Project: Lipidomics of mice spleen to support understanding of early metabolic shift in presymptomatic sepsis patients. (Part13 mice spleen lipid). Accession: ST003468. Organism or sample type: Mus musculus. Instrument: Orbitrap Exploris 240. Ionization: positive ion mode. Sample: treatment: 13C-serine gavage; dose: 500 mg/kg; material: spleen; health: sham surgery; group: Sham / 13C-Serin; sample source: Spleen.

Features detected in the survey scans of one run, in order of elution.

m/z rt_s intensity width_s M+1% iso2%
449.115 85 1.1e6 3 25 -
207.032 85 1.0e6 5 - -
375.096 85 9.1e5 3 - -
226.042 85 7.8e5 3 - -
341.108 85 7.7e5 4 - -
505.083 85 6.8e5 5 - -
283.030 85 6.0e5 4 - -
322.078 85 5.9e5 4 - -
250.038 85 5.1e5 4 - -
623.064 85 4.7e5 4 - -
227.040 85 4.5e5 3 - -
227.450 85 4.4e5 3 - -
229.001 85 4.1e5 5 - -
639.037 85 3.8e5 3 - -
462.147 85 3.5e5 5 - -
632.395 85 3.4e5 5 - -
359.029 85 3.0e5 4 - -
342.337 85 2.8e5 3 - -
267.000 85 2.2e5 4 - -
576.332 86 1.4e6 5 49 -
203.086 86 1.2e6 4 - -
482.405 86 6.3e5 11 - -
590.348 86 6.2e5 5 55 -
552.196 86 5.1e5 5 - -
241.074 86 4.5e5 4 - -
343.263 86 3.3e5 4 - -
489.107 86 2.8e5 3 - -
496.420 86 2.3e5 6 - -
558.319 87 7.9e5 3 - -
634.757 87 1.9e5 3 - -
438.379 87 5.1e5 12 27 -
636.424 87 4.6e5 7 40 -
490.410 87 3.0e5 3 - -
439.303 87 2.8e5 3 - -
417.321 87 1.7e5 3 - -
452.394 88 2.5e5 3 - -
480.426 88 1.8e5 3 - -
487.352 89 9.6e5 4 28 -
377.326 89 2.6e5 10 - -
716.437 89 1.6e5 5 31 -
480.309 89 5.4e5 5 31 -
452.374 90 7.4e5 5 30 -
363.311 91 1.9e6 4 20 -
380.337 91 1.3e6 4 26 -
408.368 91 5.2e5 3 23 -
686.574 91 5.0e5 3 45 -
436.400 91 5.0e5 4 29 -
387.205 91 4.4e5 4 24 -
368.352 91 3.4e5 4 28 -
568.155 91 3.3e5 3 38 26
287.158 91 2.1e5 5 - -
548.371 91 6.3e5 5 39 8
523.098 91 5.6e5 4 46 37
540.124 91 4.3e5 3 46 28
480.344 91 2.7e5 4 25 -
324.290 91 2.7e5 4 - -
431.068 91 2.2e5 4 40 26
352.321 91 1.9e5 4 25 -
319.264 92 4.6e5 4 19 -
319.284 93 1.7e6 3 18 -
412.379 93 8.5e5 4 29 -
336.311 93 4.1e5 3 20 -
392.374 93 3.6e5 4 22 -
364.342 93 2.3e5 4 - -
414.358 93 2.0e5 5 22 -
333.300 94 2.7e5 11 23 -
373.081 94 2.2e5 3 26 -
654.332 95 1.7e6 4 40 7
710.395 95 9.1e5 4 44 10
637.305 95 5.1e5 4 37 -
682.364 95 5.0e5 4 35 8
696.380 95 1.8e5 4 46 -
482.361 95 4.7e5 5 27 -
510.356 96 2.8e5 5 31 -
710.443 96 1.9e5 9 116 -
275.258 96 1.9e5 3 - -
438.298 97 9.3e5 4 22 5
508.376 100 5.9e5 5 30 -
532.421 100 5.2e5 4 33 7
504.390 100 5.1e5 4 31 -
441.321 100 4.9e5 4 26 -
381.300 100 3.7e5 3 24 -
481.314 100 3.3e5 3 27 -
476.358 100 3.1e5 4 32 -
518.405 100 1.7e5 5 29 -
219.174 101 3.1e5 8 - -
464.314 101 3.6e5 5 24 -
354.337 102 1.8e5 10 23 -
505.087 103 2.4e5 6 46 33
523.097 103 2.2e5 7 51 36
488.410 103 1.7e5 3 35 -
345.279 103 6.1e5 5 25 -
385.272 103 1.9e5 4 23 -
540.124 103 1.7e5 5 49 35
650.439 104 3.6e5 12 35 9
462.313 105 7.4e5 4 29 -
434.282 105 3.0e5 3 29 -
389.224 105 2.5e5 4 26 -
464.410 108 3.7e5 4 31 8
312.363 108 1.7e5 5 27 -
369.200 109 3.9e5 4 24 -
716.552 109 2.4e5 4 35 -
521.118 110 2.2e5 4 54 30
300.290 110 3.9e5 4 22 -
672.526 112 2.9e5 5 44 -
523.097 112 6.5e5 4 47 30
886.610 113 2.9e5 5 53 14
568.156 113 1.8e5 4 47 39
540.160 114 3.6e5 4 40 25
408.293 114 1.7e6 4 27 4
470.215 114 9.7e5 4 27 48
628.499 114 4.8e5 4 36 -
842.584 114 4.3e5 5 42 12
430.276 114 1.8e5 3 - -
427.303 115 6.0e5 4 24 -
546.353 115 2.3e5 5 31 -
387.311 116 5.6e5 4 24 -
450.379 116 1.7e5 5 - -
405.321 116 1.6e5 4 - -
454.389 117 8.7e5 5 30 6
584.473 117 5.7e5 4 35 -
798.557 117 4.4e5 4 56 -
314.342 117 3.3e5 3 - -
369.200 118 3.8e5 3 - -
354.337 118 2.3e5 3 - -
326.305 118 1.9e5 3 - -
523.098 118 4.2e5 2 - -
540.447 119 1.3e6 4 - -
550.387 119 6.6e5 4 - -
429.088 120 9.8e5 5 - -
536.166 120 7.8e5 6 - -
227.450 120 7.7e5 5 - -
207.033 120 7.4e5 4 - -
610.239 120 7.1e5 5 - -
341.055 120 7.1e5 4 - -
224.063 121 2.0e6 4 - -
225.061 121 1.6e6 4 - -
227.022 121 1.5e6 5 - -
503.108 121 1.4e6 3 30 -
581.188 121 9.5e5 6 - -
268.978 121 9.3e5 5 - -
267.000 121 9.3e5 4 - -
285.009 121 7.1e5 5 - -
248.059 121 1.1e6 5 - -
250.038 121 7.6e5 3 - -
598.187 121 6.0e5 6 - -
242.120 121 4.3e5 6 - -
523.324 123 1.4e6 3 29 -
546.400 123 1.3e6 3 28 -
415.237 123 6.1e5 3 - -
496.421 123 1.0e6 3 - -
360.363 123 3.8e5 50 - -
560.416 123 3.6e5 3 - -
714.537 124 4.2e5 3 - -
468.389 124 1.9e5 49 - -
270.315 125 3.9e5 4 - -
523.097 125 3.9e5 3 47 40
667.480 125 2.6e5 4 52 -
282.905 125 2.3e5 6 - -
556.441 125 1.7e5 25 - -
540.123 125 3.8e5 4 - -
422.399 125 2.9e5 3 30 -
214.918 125 2.1e5 5 - -
304.300 125 1.9e5 49 - -
452.395 126 5.8e5 5 26 -
670.510 127 4.1e5 4 45 -
645.466 127 2.2e5 4 61 -
742.636 128 1.9e6 3 40 -
728.624 128 6.1e5 2 - -
741.640 128 4.1e5 2 - -
623.453 128 2.5e5 4 62 -
526.431 128 1.9e5 49 27 -
282.279 128 1.6e5 3 - -
483.226 129 6.4e5 8 - -
567.177 129 2.1e5 3 - -
791.454 129 1.9e5 6 48 43
467.199 129 1.6e5 10 - -
706.507 129 6.3e5 7 - -
704.585 129 5.7e5 6 42 19
626.484 129 4.3e5 4 45 -
669.548 129 3.6e5 6 38 -
678.470 129 3.2e5 5 38 -
401.247 129 3.1e5 8 - -
709.541 129 2.7e5 6 51 -
509.345 129 2.4e5 5 - -
437.219 129 1.8e5 7 - -
834.402 129 1.7e5 5 - -
525.375 129 1.7e5 5 - -
865.444 129 1.6e5 5 - -
735.485 130 1.7e6 4 36 35
683.544 130 1.7e6 3 23 -
714.473 130 1.6e6 4 40 11
685.520 130 1.4e6 5 30 7
762.504 130 1.4e6 3 39 14
680.535 130 1.2e6 3 71 -
797.476 130 8.0e5 5 47 16
712.515 130 7.2e5 4 - -
729.536 130 7.1e5 4 57 24
685.030 130 5.7e5 3 - -
369.241 130 5.1e5 4 23 97
798.426 130 4.5e5 5 62 -
729.486 130 4.1e5 4 39 -
706.991 130 3.8e5 2 - -
813.500 130 3.1e5 3 - -
408.368 130 3.1e5 5 26 -
1036.776 130 3.1e5 3 - -
913.631 130 2.6e5 3 107 -
875.472 130 2.6e5 5 - -
413.324 130 2.3e5 3 - -
748.490 130 2.2e5 3 102 -
342.337 130 2.2e5 5 - -
433.210 130 2.0e5 4 - -
350.255 130 1.9e5 11 - -
815.477 130 1.9e5 5 - -
1065.762 130 1.7e5 3 - -
331.284 131 1.8e6 5 24 -
1037.772 131 1.2e6 3 58 19
769.471 131 4.7e5 4 52 -
432.226 131 4.0e5 3 23 -
391.342 131 3.3e5 3 - -
515.161 131 2.6e5 6 - -
736.453 131 2.4e5 6 - -
239.237 131 2.1e5 4 - -
399.259 131 5.5e5 5 33 -
499.189 131 5.0e5 8 26 -
447.099 131 3.8e5 5 37 -
651.536 131 3.0e5 6 - -
712.589 131 2.7e5 5 - -
545.195 131 1.9e5 7 - -
690.472 132 2.2e5 7 - -
694.539 132 2.2e5 5 - -
819.458 132 2.1e5 6 50 -
425.222 133 2.8e5 8 - -
582.458 133 5.7e5 5 42 22
614.143 133 4.4e5 4 61 40
408.308 133 3.8e5 3 - -
236.168 133 2.5e5 8 - -
331.248 133 1.9e5 8 - -
473.196 133 1.9e5 9 - -
714.605 134 1.9e6 3 45 12
742.637 134 1.7e6 4 49 13
540.124 134 8.7e5 6 - -
448.185 134 6.2e5 4 27 21
728.623 134 5.5e5 4 45 -
505.087 134 4.8e5 4 36 28
228.196 134 4.0e5 4 - -
713.611 134 3.9e5 4 - -
597.116 134 2.9e5 5 57 41
375.095 134 2.8e5 6 - -
459.416 134 2.7e5 5 - -
579.426 134 2.0e5 6 45 -
476.216 134 7.2e5 3 34 24
741.640 134 3.7e5 4 - -
568.156 134 3.6e5 6 40 -
542.122 134 3.4e5 6 - -
431.384 134 3.2e5 4 28 -
347.316 134 2.7e5 5 - -
524.098 134 2.6e5 7 - -
778.674 134 2.5e5 3 71 -
364.342 134 1.9e5 4 - -
512.416 134 1.7e5 48 - -
371.305 135 1.8e5 14 36 -
528.410 135 1.7e5 9 - -
690.141 136 5.9e5 5 63 46
718.172 136 2.3e5 3 63 53
525.095 136 2.0e5 6 39 -
558.420 136 2.0e5 7 - -
484.417 136 2.0e5 5 - -
314.342 136 1.6e5 6 - -
523.097 137 5.8e5 7 - -
538.431 137 5.3e5 4 31 -
541.124 137 3.9e5 7 - -
214.918 137 2.4e5 40 - -
557.413 137 1.7e5 7 98 -
300.145 137 3.1e5 42 13 -
535.400 138 1.7e5 4 44 -
510.392 138 1.7e5 8 - -
725.278 140 3.5e5 4 52 34
494.405 140 3.5e5 4 28 -
466.329 140 3.3e5 5 26 -
424.415 141 1.0e6 5 31 4
519.139 141 5.6e5 5 54 36
463.131 141 3.1e5 7 45 26
874.483 141 2.6e5 5 68 42
480.157 141 2.4e5 5 39 25
547.083 141 2.0e5 4 42 28
704.192 142 2.6e5 4 63 47
466.426 143 7.2e5 5 34 7
597.116 144 2.1e5 5 46 43
450.379 144 1.7e5 5 22 -
447.100 145 5.1e5 5 35 24
690.141 145 4.1e5 4 57 44
559.132 145 2.2e5 5 51 30
575.106 145 2.0e5 5 43 42
429.089 146 1.0e6 4 39 22
582.208 146 1.0e6 4 52 35
228.196 146 1.7e5 5 - -
431.384 146 2.6e5 4 30 -
459.416 146 2.3e5 4 30 -
488.301 147 5.7e5 3 - -
415.212 147 5.5e5 3 - -
460.270 147 4.4e5 3 - -
484.436 148 8.6e5 5 34 5
421.195 152 7.4e5 4 28 -
614.143 153 2.7e5 5 56 40
597.116 153 2.2e5 4 52 41
282.905 155 2.3e5 40 - -
469.081 156 6.6e5 4 38 23
547.403 156 5.7e5 4 35 10
447.100 156 4.6e5 5 41 27
429.089 156 3.2e5 5 41 23
474.313 156 2.9e5 4 31 -
464.126 156 2.3e5 5 - -
485.055 156 2.1e5 4 38 26
519.371 156 1.9e5 4 32 -
340.394 158 2.0e5 5 25 -
410.399 159 1.6e6 5 28 5
519.139 159 2.1e5 6 45 34
328.321 161 1.7e5 4 23 -
512.395 162 1.9e5 4 28 -
297.279 163 3.7e5 4 22 -
530.376 164 5.3e5 5 40 8
457.287 164 2.9e5 4 30 -
454.426 164 2.4e5 5 32 -
431.363 167 3.0e5 5 30 -
421.195 168 4.9e5 4 27 -
284.295 168 1.7e5 4 19 -
450.379 168 1.7e5 5 26 -
455.334 169 4.6e5 5 27 -
415.342 169 3.8e5 5 27 -
295.300 172 4.3e5 3 - -
597.156 174 1.4e6 5 - -
299.062 175 2.1e6 5 - -
643.210 175 1.7e6 5 48 -
285.010 175 1.6e6 3 - -
326.378 175 1.1e6 3 - -
672.205 175 1.1e6 5 - -
685.258 175 1.9e6 5 62 -
429.088 175 1.8e6 4 - -
655.205 175 1.5e6 4 - -
297.083 176 1.3e6 7 - -
248.059 176 1.2e6 5 - -
227.450 176 1.1e6 5 - -
375.095 176 9.7e5 5 - -
227.022 176 9.6e5 5 - -
207.033 176 8.7e5 5 - -
268.978 176 8.4e5 6 - -
281.052 176 7.3e5 4 - -
371.088 177 1.1e6 6 - -
681.494 180 3.8e5 3 - -
770.668 181 5.4e5 3 - -
642.174 181 1.9e5 5 - -
238.099 181 1.7e5 43 - -
367.227 181 1.6e5 3 - -
312.362 181 1.2e6 5 26 -
443.268 181 8.2e5 5 30 -
763.566 181 7.6e5 3 40 -
746.596 181 5.9e5 3 - -
742.637 181 4.4e5 3 - -
236.168 181 3.1e5 5 - -
579.105 181 2.5e5 3 41 -
537.310 181 2.3e5 3 - -
310.310 181 1.9e5 3 - -
411.243 181 1.8e5 4 - -
515.328 182 2.0e6 4 32 -
614.141 182 1.2e6 5 54 43
560.386 182 5.0e5 5 46 -
371.240 182 4.1e5 5 - -
210.110 182 2.4e5 3 - -
574.402 182 2.1e5 5 - -
242.121 182 1.9e5 9 - -
659.481 183 3.1e5 4 85 -
532.355 183 1.8e5 3 - -
450.431 184 1.7e5 3 - -
288.922 185 1.7e5 8 - -
637.468 185 3.5e5 4 68 -
671.135 185 2.2e5 4 - -
582.208 185 1.8e5 4 53 -
672.136 185 1.6e5 6 - -
688.161 186 3.4e5 5 60 48
274.274 186 1.8e5 42 - -
798.699 187 1.5e6 3 - -
770.668 187 1.4e6 3 - -
797.702 187 4.8e5 2 - -
319.263 187 1.8e5 3 - -
511.257 187 8.6e5 7 - -
764.159 187 4.5e5 3 - -
615.455 187 4.3e5 4 60 -
765.160 187 3.6e5 3 78 -
848.516 187 2.5e5 16 - -
654.514 187 1.7e5 5 - -
453.254 188 3.3e5 6 - -
517.345 188 2.2e5 3 - -
284.294 188 2.1e5 3 - -
397.271 189 1.7e6 4 23 7
427.290 189 6.3e5 6 36 -
768.578 189 6.3e5 4 - -
370.368 189 3.9e5 5 - -
931.534 189 2.6e5 5 - -
983.710 189 2.5e5 3 114 -
